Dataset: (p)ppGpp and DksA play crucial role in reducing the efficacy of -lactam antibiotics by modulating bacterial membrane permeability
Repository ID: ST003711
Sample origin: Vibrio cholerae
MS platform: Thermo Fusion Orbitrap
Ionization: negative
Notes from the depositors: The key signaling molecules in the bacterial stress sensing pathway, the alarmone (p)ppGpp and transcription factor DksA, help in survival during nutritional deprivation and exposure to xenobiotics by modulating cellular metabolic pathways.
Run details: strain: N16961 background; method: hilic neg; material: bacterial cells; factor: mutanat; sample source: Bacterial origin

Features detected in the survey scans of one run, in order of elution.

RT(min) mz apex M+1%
3.89 444.2468 1.4e4 -
3.89 342.8118 1.4e4 -
3.89 480.8050 1.1e4 -
3.89 248.9106 1.0e4 -
3.89 322.8433 9.6e3 -
3.89 243.8813 8.9e3 -
3.89 529.8201 8.3e3 -
3.89 364.7937 7.3e3 -
3.89 424.8440 6.2e3 -
3.89 415.9343 6.1e3 -
3.89 572.7090 5.8e3 -
3.89 182.0319 5.3e3 -
3.92 277.8610 4.4e4 -
3.92 238.9367 3.4e4 -
3.92 340.8144 3.1e4 -
3.92 117.0347 3.0e4 -
3.92 264.8846 2.7e4 -
3.92 266.8819 2.0e4 -
3.92 420.8673 2.0e4 -
3.92 216.9446 2.0e4 -
3.92 332.9399 1.8e4 -
3.92 117.0069 1.8e4 -
3.92 330.9606 1.5e4 -
3.92 281.8551 1.5e4 -
3.92 117.3563 1.5e4 -
3.92 386.8880 1.5e4 -
3.92 116.6831 1.4e4 -
3.92 380.7677 1.4e4 -
3.92 532.7558 1.3e4 -
3.92 241.8842 1.3e4 -
3.92 222.9627 1.1e4 -
3.92 422.8466 1.1e4 -
3.92 201.8021 1.0e4 -
3.92 462.8179 9.4e3 -
3.92 406.8903 7.5e3 -
3.92 117.0940 7.0e3 -
3.92 398.7730 6.7e3 -
3.92 236.9784 6.3e3 -
3.92 193.8155 6.0e3 -
3.92 446.8439 5.8e3 -
3.95 346.9345 5.4e4 8
3.95 310.9579 4.8e4 -
3.95 217.9709 3.8e4 -
3.95 458.8230 3.2e4 -
3.95 384.8904 3.1e4 -
3.95 348.9138 2.9e4 -
3.95 288.8637 1.9e4 -
3.95 422.8644 1.8e4 -
3.95 428.9845 1.4e4 -
3.95 534.7530 1.4e4 -
3.95 444.8463 1.3e4 -
3.95 294.9839 1.1e4 -
3.95 498.7764 1.1e4 -
3.95 199.0224 1.1e4 -
3.95 540.8731 1.1e4 -
3.95 518.7791 1.0e4 -
3.95 466.9404 1.0e4 -
3.95 502.9171 1.0e4 -
3.95 406.8725 9.2e3 -
3.95 250.9078 8.7e3 -
3.95 404.8933 8.0e3 -
3.95 185.0067 6.9e3 -
3.95 592.7118 6.5e3 -
3.95 690.7356 6.3e3 -
3.95 542.8709 6.1e3 -
3.95 139.0011 6.0e3 -
3.95 616.8035 5.9e3 -
3.95 424.8622 5.6e3 -
3.95 520.7763 5.3e3 -
3.95 606.6886 5.3e3 -
3.95 350.9120 5.1e3 -
3.95 285.2712 5.0e3 -
3.98 338.8172 3.0e4 -
3.98 460.8204 2.9e4 -
3.98 252.9524 1.9e4 -
3.98 117.0051 1.7e4 -
3.98 368.9166 1.6e4 -
3.98 442.8492 1.6e4 -
3.98 496.7790 1.2e4 -
3.98 200.9808 1.1e4 -
3.98 482.8025 9.6e3 -
3.98 333.0232 9.2e3 -
3.98 536.7505 9.1e3 -
3.98 608.6858 8.6e3 -
3.98 370.9139 7.9e3 -
3.98 524.8994 5.9e3 -
4.01 302.8405 4.4e4 -
4.01 233.1548 4.2e4 -
4.01 93.0456 4.1e4 -
4.01 286.8666 3.0e4 -
4.01 378.7704 2.7e4 -
4.01 327.0949 2.5e4 -
4.01 230.9050 2.3e4 -
4.01 362.7964 1.7e4 -
4.01 154.9751 1.4e4 -
4.01 414.7470 1.1e4 -
4.01 257.1508 8.8e3 -
4.01 214.9310 8.2e3 -
4.01 320.0544 8.0e3 -
4.01 257.2399 7.9e3 -
